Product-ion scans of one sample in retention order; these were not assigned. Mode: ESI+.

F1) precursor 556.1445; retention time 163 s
peak_mz	intensity
109.0275	140
112.0509	126
136.0611	999
137.0627	126
152.0568	126
208.0835	161
280.1290	120
283.0880	110
301.1645	137
313.2117	170
324.9029	145
351.1322	115
352.0166	115
393.2646	123
432.4203	123
478.1829	161
489.8994	161
533.3331	156

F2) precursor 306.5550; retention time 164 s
peak_mz	intensity
135.0305	769
136.0662	737
136.9335	852
140.0130	868
172.8849	933
216.0919	868
219.0686	933
235.0772	917
236.9269	950
242.1228	819
243.1086	983
247.9726	769
263.8999	769
271.9228	999
278.1838	769
283.9905	900
289.1336	852
303.1848	933

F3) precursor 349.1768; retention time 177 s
peak_mz	intensity
117.0001	149
121.0667	147
136.9219	119
139.0304	130
145.0642	130
152.9170	144
165.0472	149
166.9343	119
196.9664	140
234.9339	119
241.9216	121
245.7939	128
267.0974	144
267.1234	154
280.0658	186
345.1466	119
347.2350	121
349.1806	999

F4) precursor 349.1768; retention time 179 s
peak_mz	intensity
112.9248	124
120.0786	101
129.1030	82
142.0621	80
149.0194	77
150.0585	103
155.1176	129
168.1089	82
181.2179	82
184.0742	141
195.1135	89
208.9093	85
214.0520	104
230.9217	106
245.9344	89
256.8882	99
293.1986	82
349.1800	999

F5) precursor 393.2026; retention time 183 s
peak_mz	intensity
106.9040	833
109.1004	846
113.0158	805
136.0803	736
147.0268	999
174.9427	763
179.0997	763
206.0771	763
209.8971	819
211.0954	846
218.8980	819
243.0871	805
254.9383	846
256.9090	805
267.1073	846
301.9528	791
306.2318	846
384.7514	888

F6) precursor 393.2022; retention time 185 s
peak_mz	intensity
134.9381	554
141.9862	524
149.0228	999
150.0244	633
151.0744	613
154.0610	524
166.0843	801
191.0842	583
195.0718	554
218.9243	544
222.9037	604
225.0830	653
230.1451	554
254.1126	544
279.1507	564
292.0853	623
329.1677	534
348.1181	593

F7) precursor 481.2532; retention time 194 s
peak_mz	intensity
120.0769	737
129.0985	770
160.0993	803
175.0690	999
177.0971	934
178.0864	852
204.1048	836
221.0704	950
223.1049	737
226.1532	754
287.1037	819
318.1516	803
325.0933	950
325.2512	868
333.0971	836
343.1862	836
401.4130	688
427.0368	999

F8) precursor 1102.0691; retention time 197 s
peak_mz	intensity
135.0052	68
177.0601	56
181.0826	999
182.0873	215
183.0900	124
295.1272	132
321.0904	110
468.2220	50
667.8847	84
902.8277	78
923.4304	66
926.6869	48
943.9955	335
945.0138	110
945.2933	52
945.5748	72
1091.1566	120
1098.4329	98

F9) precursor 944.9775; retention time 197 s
peak_mz	intensity
135.0029	749
253.1049	946
259.0250	999
341.1652	714
615.1015	589
649.9847	892
654.6456	392
678.9675	375
693.6122	963
733.8022	946
775.6670	410
824.3974	535
922.0016	785
930.4043	357
931.6309	392
942.9818	838
943.3118	321

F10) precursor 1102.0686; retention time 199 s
peak_mz	intensity
180.0623	117
181.0821	999
182.0885	217
183.1411	122
185.1097	122
188.9855	49
237.1414	141
252.1779	125
269.1373	144
789.7641	128
834.1050	144
846.8441	84
943.9996	215
946.0272	133
964.6836	117
988.7029	122
989.8297	87
1100.0159	90

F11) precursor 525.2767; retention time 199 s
peak_mz	intensity
120.0812	821
153.9967	753
157.1043	890
165.0549	876
170.0600	698
187.1351	712
305.9843	862
322.1931	670
329.1496	999
337.1189	698
350.1894	808
362.9623	753
365.1609	712
369.1764	630
396.0005	780
419.1688	753
425.0074	712
426.9173	848

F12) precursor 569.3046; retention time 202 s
peak_mz	intensity
129.1096	98
166.0509	98
229.0623	89
241.1452	124
273.1712	94
350.3196	118
356.3911	124
409.0120	89
413.2652	96
454.2372	102
460.9806	98
464.3710	94
486.0175	96
491.5128	122
492.1337	87
495.9037	87
529.1862	100
569.3121	999

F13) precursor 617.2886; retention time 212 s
peak_mz	intensity
159.0911	254
160.0979	190
288.1358	168
410.7366	206
422.2588	182
433.7445	171
507.1887	200
507.7933	171
525.7811	190
535.7625	179
543.7841	238
589.6255	176
600.2950	171
608.7760	206
610.2931	187
610.7947	179
615.3477	208
617.2968	999

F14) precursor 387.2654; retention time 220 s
peak_mz	intensity
125.0181	123
169.0779	110
170.9592	129
178.1173	488
179.1236	131
196.1350	102
205.1301	999
223.0900	115
233.0769	121
244.9304	100
254.1158	129
269.9149	102
282.1913	113
322.3611	136
323.2335	121
337.2249	121
353.9572	96
368.1906	100

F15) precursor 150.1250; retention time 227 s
peak_mz	intensity
91.0574	58
93.0699	46
95.0735	52
106.0824	50
114.9171	68
117.0690	101
119.0691	46
120.0818	142
121.0820	139
122.0607	38
124.0785	45
134.0964	637
134.1486	47
135.1043	999
136.1072	95
137.1128	46
138.0863	39
150.1262	97

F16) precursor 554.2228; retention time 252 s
peak_mz	intensity
115.9713	98
137.0620	133
138.0594	103
148.1218	100
149.1311	103
166.0946	134
175.1123	103
203.1776	105
231.1701	141
232.1790	100
249.1814	236
277.1780	999
278.1814	386
295.1937	138
351.2143	381
390.8964	114
393.0714	98
467.1329	102

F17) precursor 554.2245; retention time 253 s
peak_mz	intensity
107.9682	187
137.0584	506
161.0954	221
175.1057	190
203.1816	231
237.1536	215
249.1913	468
277.1771	999
278.0544	212
278.1844	288
325.1599	228
351.2146	272
352.2217	237
353.2199	180
366.1693	215
369.2217	272
377.1881	212
377.8416	221

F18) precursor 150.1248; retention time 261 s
peak_mz	intensity
94.0653	44
104.0508	45
107.0710	45
111.0170	46
112.9756	34
115.0560	37
117.0562	43
120.0812	135
121.0842	78
125.8272	64
131.8216	36
134.0980	532
134.9382	41
135.1040	999
136.1074	102
137.1095	39
148.1195	41
150.1278	117

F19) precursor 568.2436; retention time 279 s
peak_mz	intensity
121.1014	95
135.0802	59
137.0587	205
169.0855	61
179.1127	64
203.1781	83
221.1855	91
232.1794	73
237.1443	58
249.1828	428
277.1781	999
278.1816	221
310.9298	68
351.2156	523
352.2220	73
383.2379	117
416.9305	55
566.3165	55

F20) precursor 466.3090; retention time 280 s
peak_mz	intensity
112.0761	232
119.0860	228
121.1003	238
158.0808	413
199.1492	344
209.1297	542
212.1219	226
213.1619	397
225.1638	272
227.1434	731
227.1794	234
229.1562	238
255.1726	254
295.2409	290
319.2400	578
337.2522	896
412.2812	999
413.2873	479

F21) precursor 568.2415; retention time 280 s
peak_mz	intensity
111.0441	185
129.0486	221
137.0592	493
167.0654	185
184.0740	212
186.0151	185
223.1463	209
231.1685	353
250.1813	197
277.1776	999
278.1825	260
336.2241	185
351.2126	574
352.2135	362
353.2301	200
364.1650	180
421.1757	212
466.8660	180

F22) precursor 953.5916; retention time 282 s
peak_mz	intensity
205.0925	69
294.9357	72
413.2817	63
430.2872	99
448.3041	131
449.2084	62
476.2832	69
488.2228	64
488.2954	999
489.3024	302
490.3109	144
498.2736	54
507.3189	56
646.3162	56
751.2090	62
851.9018	78
939.4281	81
953.6017	123

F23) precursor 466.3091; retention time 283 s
peak_mz	intensity
147.1156	199
158.0816	303
199.1479	305
209.1301	323
211.1460	151
213.1622	481
225.1645	204
227.1423	653
227.1790	267
229.1552	162
237.1649	193
255.1774	160
319.2410	788
320.2461	186
337.2518	999
338.2538	377
412.2845	920
413.2875	327

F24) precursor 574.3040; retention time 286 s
peak_mz	intensity
104.1076	155
145.0498	149
158.9606	175
184.0730	999
185.0750	169
251.0573	123
256.0291	146
293.9385	155
325.0536	169
336.1002	137
341.4224	169
349.1586	126
395.9094	132
403.0452	126
409.2176	129
417.5000	123
510.2995	163
549.1486	149

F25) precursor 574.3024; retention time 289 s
peak_mz	intensity
98.9861	149
104.1075	116
124.9958	180
175.1163	126
184.0737	999
185.0826	258
258.0999	111
282.1378	114
293.1747	131
299.1441	126
319.1389	114
336.4104	170
337.2614	111
350.2005	124
394.7223	121
442.1960	121
444.2952	131
517.2372	152

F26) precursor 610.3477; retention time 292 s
peak_mz	intensity
104.1056	135
132.1006	381
166.0665	157
178.1051	133
184.0851	145
221.1327	135
301.0648	118
308.1678	116
323.1981	152
355.1530	135
476.8093	135
496.2903	128
506.2707	425
524.0903	147
524.2812	999
524.9609	125
525.2919	352
526.2762	125

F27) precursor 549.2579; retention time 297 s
peak_mz	intensity
115.9632	371
165.0906	702
184.0741	999
185.0772	325
201.0399	354
224.0987	360
225.0083	325
227.0908	320
266.0997	382
304.1906	303
313.1236	320
358.1252	303
369.1916	303
386.4744	388
435.2513	303
439.1624	948
505.2453	331
523.2561	303

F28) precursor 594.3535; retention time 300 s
peak_mz	intensity
104.1062	999
105.1100	166
137.0569	162
158.9605	144
204.0449	166
234.1279	154
242.0391	159
275.1965	135
291.1743	171
303.1895	176
305.1979	159
377.2281	166
380.3912	144
390.2157	135
492.1086	132
537.3342	137
576.3497	132
577.3718	208

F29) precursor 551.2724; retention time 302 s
peak_mz	intensity
115.9605	187
138.0605	144
161.1358	187
194.9938	149
222.1248	184
257.1543	161
306.1374	161
362.1815	144
378.1240	184
387.2219	195
419.1360	152
435.1101	149
453.0715	212
519.2167	221
533.3007	158
548.2553	310
549.2599	784
551.2790	999

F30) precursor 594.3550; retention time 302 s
peak_mz	intensity
104.1065	203
132.0993	147
175.1136	142
178.1058	114
196.1154	102
204.0392	98
232.0175	104
309.2232	98
325.1575	110
351.1358	98
377.2421	108
379.0533	104
416.2401	112
418.9323	124
438.3166	150
509.3061	126
592.3346	106
594.3625	999

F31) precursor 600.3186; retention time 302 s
peak_mz	intensity
88.0405	101
97.0277	103
104.1044	72
125.0024	82
147.0555	92
153.0892	87
184.0732	999
186.0883	95
189.1277	69
203.0256	81
240.1017	72
257.2086	104
273.1054	76
290.1768	79
390.8371	84
401.2809	87
405.2094	92
539.8329	75

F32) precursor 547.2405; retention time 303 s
peak_mz	intensity
117.9621	746
139.0749	932
160.0060	772
184.0686	732
225.0679	772
273.9546	772
275.1931	813
297.0754	999
331.2759	653
342.9057	679
360.1543	693
363.1783	732
379.8752	772
385.1921	813
421.8825	666
470.8477	679
505.2989	732
521.2412	839

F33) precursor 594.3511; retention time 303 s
peak_mz	intensity
104.1077	999
105.1100	175
132.1015	154
146.9785	149
161.1335	157
184.0679	160
234.1356	151
259.1980	157
264.0652	157
285.0404	175
323.0978	149
330.8745	154
359.9962	157
403.2414	183
429.9702	204
504.3159	189
535.2552	192
577.3491	265

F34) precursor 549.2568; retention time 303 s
peak_mz	intensity
107.9663	999
115.9671	675
132.1006	811
158.9632	662
183.0255	699
183.0793	724
184.0743	749
261.1851	787
263.1249	675
315.1910	699
333.0392	799
359.0943	699
359.1400	912
387.2186	675
390.1102	662
441.1718	649
451.4809	649
547.2476	862

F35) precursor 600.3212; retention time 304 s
peak_mz	intensity
104.1049	243
129.1324	154
173.0238	129
184.0733	999
185.0716	223
203.0146	154
217.0851	126
232.1452	126
353.0034	121
363.1674	139
381.2151	139
385.2044	142
416.2691	139
422.1979	152
475.8189	119
541.8053	144
557.3596	134
564.3112	131

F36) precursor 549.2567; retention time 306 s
peak_mz	intensity
184.9529	704
198.0826	816
217.0763	661
233.1135	718
237.1141	929
259.0827	887
311.8786	760
359.1433	943
385.1926	872
385.4583	816
391.0305	929
413.9296	746
441.1551	760
450.5384	901
462.8333	704
463.2659	746
534.3311	999
546.2422	957

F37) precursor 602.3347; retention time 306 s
peak_mz	intensity
109.0983	82
124.9980	99
137.0990	75
148.0880	75
149.0924	94
167.1119	82
171.1155	79
184.0727	999
185.0752	131
205.0784	85
255.1717	88
267.1496	87
294.9222	74
384.0491	85
401.2656	88
419.2792	90
428.2305	102
602.3308	147

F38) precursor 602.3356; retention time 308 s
peak_mz	intensity
104.1072	192
123.0809	156
147.1161	186
168.0884	195
184.0731	999
209.0101	202
232.9494	153
259.0859	195
267.1756	156
273.1058	211
303.0847	211
398.6785	162
435.7502	165
456.9565	168
461.7550	165
465.1353	211
480.9203	165
521.3010	162

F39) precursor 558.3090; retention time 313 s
peak_mz	intensity
104.1086	115
105.0316	110
142.0765	195
184.0750	999
185.0770	158
211.0694	175
217.1584	163
239.0917	117
287.1949	117
288.9243	115
299.1031	185
299.1961	112
365.0092	124
385.2201	110
401.9836	124
404.2091	129
480.0828	183
556.2561	129

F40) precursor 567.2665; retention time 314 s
peak_mz	intensity
104.1043	228
184.0338	71
201.0353	86
250.0683	71
279.9062	72
293.1103	94
306.1478	74
309.0628	84
331.0977	95
377.1345	70
425.7672	79
435.8749	68
442.2424	999
442.3184	72
443.2461	221
444.2034	78
453.1697	68
549.2657	68

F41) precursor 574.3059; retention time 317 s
peak_mz	intensity
132.0995	143
156.0461	138
157.0695	131
184.0703	999
197.9118	128
202.0007	143
213.1098	138
236.9211	143
243.0810	128
267.1236	154
294.1299	143
301.1062	143
355.1680	169
363.1410	138
367.1606	151
367.2026	151
384.0960	146
399.1874	143

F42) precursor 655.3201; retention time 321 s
peak_mz	intensity
105.0744	224
109.0256	327
127.0377	240
129.0521	384
133.1023	215
145.0471	314
145.0978	327
155.0862	224
161.1266	263
173.1277	288
187.1114	256
215.1723	375
234.1386	288
331.2251	999
355.0854	224
455.1375	230
493.2805	394
526.2975	230

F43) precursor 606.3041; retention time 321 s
peak_mz	intensity
133.1089	197
143.0864	204
146.9800	197
157.0994	191
173.0788	213
201.1022	200
208.1220	213
217.0645	210
221.1030	200
334.9048	284
387.2382	252
423.2492	863
424.2587	456
426.2559	204
466.9182	230
523.1838	207
547.2430	999
548.2412	210

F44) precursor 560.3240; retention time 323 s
peak_mz	intensity
161.0931	124
163.1151	142
184.0725	999
199.1456	203
224.1168	136
241.1424	139
301.0060	126
349.1515	139
352.1738	118
387.1638	157
395.1696	118
404.4772	252
451.4893	124
485.1937	136
491.8224	121
518.1343	129
540.3008	129
545.3734	124

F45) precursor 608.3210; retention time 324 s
peak_mz	intensity
117.0713	157
146.9837	198
183.1143	198
184.0742	228
185.1315	182
204.1219	160
212.0970	160
213.0720	212
263.1571	165
266.0480	160
369.2379	234
404.1970	160
425.2626	872
426.2692	424
547.2352	831
548.2449	162
549.2551	999
550.2650	292

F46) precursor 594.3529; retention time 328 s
peak_mz	intensity
104.1078	77
111.0820	31
132.1025	78
135.0006	30
146.1008	31
180.1453	37
289.2220	34
307.1555	33
332.2951	36
405.3067	43
406.3049	159
407.3046	55
407.3642	43
468.2595	999
469.2643	211
470.2635	56
498.4917	32
577.3554	34

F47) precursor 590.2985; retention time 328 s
peak_mz	intensity
147.1147	72
175.1495	143
184.0703	134
185.0801	97
231.1616	83
289.2132	312
331.2626	249
332.2654	112
349.2730	159
350.2807	88
351.2557	79
361.2726	103
387.2842	134
405.2997	999
406.3035	379
418.2940	83
468.2566	299
503.2759	80

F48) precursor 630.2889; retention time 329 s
peak_mz	intensity
120.9646	304
125.0961	159
181.1270	176
206.9265	165
207.9971	999
210.0010	182
233.0832	170
293.1818	179
317.0594	185
405.2950	338
406.2991	312
413.2093	162
427.2798	468
432.3050	176
475.9145	185
525.2632	236
545.2202	156
569.2815	247

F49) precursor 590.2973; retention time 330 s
peak_mz	intensity
104.1046	48
113.0645	36
132.1011	197
176.0901	49
176.1504	32
182.1247	33
184.0726	999
185.0764	89
306.1530	54
331.2592	69
339.1357	32
349.2715	36
375.2933	35
386.2227	35
387.2187	48
405.2993	187
406.2996	90
570.3572	35

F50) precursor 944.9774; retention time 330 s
peak_mz	intensity
104.1117	999
147.0751	732
158.9658	708
205.0955	604
325.1257	569
421.1477	650
431.1967	604
442.2133	604
455.1885	534
490.1071	650
499.2562	546
540.8885	639
544.7974	534
555.8431	674
630.8576	639
652.0974	592
780.8640	650
783.7529	685

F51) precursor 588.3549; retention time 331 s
peak_mz	intensity
104.1117	61
168.0058	51
184.0735	999
185.0757	175
186.0770	78
199.0361	51
214.1803	64
258.1132	100
288.9919	52
289.0832	52
318.0984	60
331.2615	95
349.2652	55
374.3159	50
405.3000	202
426.2806	54
449.3058	51
477.2395	55

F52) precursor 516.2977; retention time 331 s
peak_mz	intensity
105.0703	181
111.0400	135
161.1310	186
162.9982	138
171.1155	128
173.1351	135
180.0385	150
184.0727	999
185.0684	123
185.0844	223
197.0532	174
207.0668	157
217.1936	150
233.0732	131
239.1286	160
297.0553	152
370.8803	150
387.8415	126

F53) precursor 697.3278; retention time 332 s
peak_mz	intensity
183.1170	791
217.0528	763
221.1918	708
252.1243	777
279.1508	999
281.0994	805
293.1715	819
309.2271	624
336.9255	680
358.0805	777
415.2343	666
435.1231	666
459.1627	888
490.0716	763
600.1396	777
683.7884	735
685.7778	708
694.3148	666

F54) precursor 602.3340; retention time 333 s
peak_mz	intensity
117.0540	107
129.0555	132
142.0978	107
158.9657	122
184.0732	999
185.0780	188
186.0696	107
219.1395	107
223.1436	113
256.0612	118
256.1022	132
275.0595	128
316.9777	138
322.0255	152
322.1719	122
396.2027	113
541.2679	136
576.3544	107

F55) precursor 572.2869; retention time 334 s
peak_mz	intensity
91.0536	160
95.0851	260
97.0992	176
131.0836	212
133.0996	246
142.0977	167
145.0989	325
149.1328	181
183.1137	165
185.0123	212
203.1761	215
217.1875	194
295.2372	285
307.1583	249
313.2526	321
385.8528	170
387.2888	999
388.2909	705

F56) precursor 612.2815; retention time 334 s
peak_mz	intensity
104.1116	123
110.0231	150
120.9651	222
132.1027	180
158.9656	203
176.9897	113
184.0691	220
199.1510	115
207.9969	999
264.9648	150
387.2912	247
388.2957	173
409.2794	209
445.2816	123
445.3095	125
489.2303	196
532.2399	117
594.2712	209

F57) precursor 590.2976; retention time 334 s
peak_mz	intensity
93.0738	201
98.9835	198
107.0851	304
121.1002	312
131.0836	251
143.1053	201
159.1162	279
173.0195	346
184.0737	514
201.1711	209
261.1881	212
295.2437	466
306.1548	257
313.2474	424
346.1789	254
387.2886	999
388.2964	432
503.2723	271

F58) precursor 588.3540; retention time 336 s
peak_mz	intensity
93.0680	82
123.1183	82
125.0002	92
157.0992	75
158.9706	80
175.1531	78
183.1140	88
184.0717	999
185.0776	73
293.2188	80
345.2462	87
369.2948	83
382.0154	74
387.2938	188
398.8409	78
405.3096	111
459.1963	74
588.3538	96

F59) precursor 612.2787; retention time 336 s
peak_mz	intensity
107.9641	207
120.9704	141
161.1333	131
184.0713	430
207.9963	999
210.0093	134
213.1560	134
215.0517	141
243.9408	156
355.6927	141
401.2013	134
428.2859	163
428.8107	139
446.2982	185
506.3194	160
507.2429	129
552.2774	131
595.2702	226

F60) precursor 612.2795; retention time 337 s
peak_mz	intensity
120.9677	232
123.0787	98
140.1450	90
184.0750	160
207.9974	999
266.1876	92
282.0478	96
339.0805	92
387.2863	180
409.2790	100
425.2686	385
426.2675	107
427.2845	128
507.2383	150
508.2495	122
553.2794	89
557.1011	94
577.0952	92

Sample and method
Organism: Acropora yongei
Instrument: maXis
Preparation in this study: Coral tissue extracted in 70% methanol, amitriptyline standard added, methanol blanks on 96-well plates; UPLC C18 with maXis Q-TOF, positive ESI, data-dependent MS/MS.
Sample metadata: material: coral tissue extract; method: C18 UPLC, positive ESI, maXis Q-TOF; extract: 70% methanol
Title: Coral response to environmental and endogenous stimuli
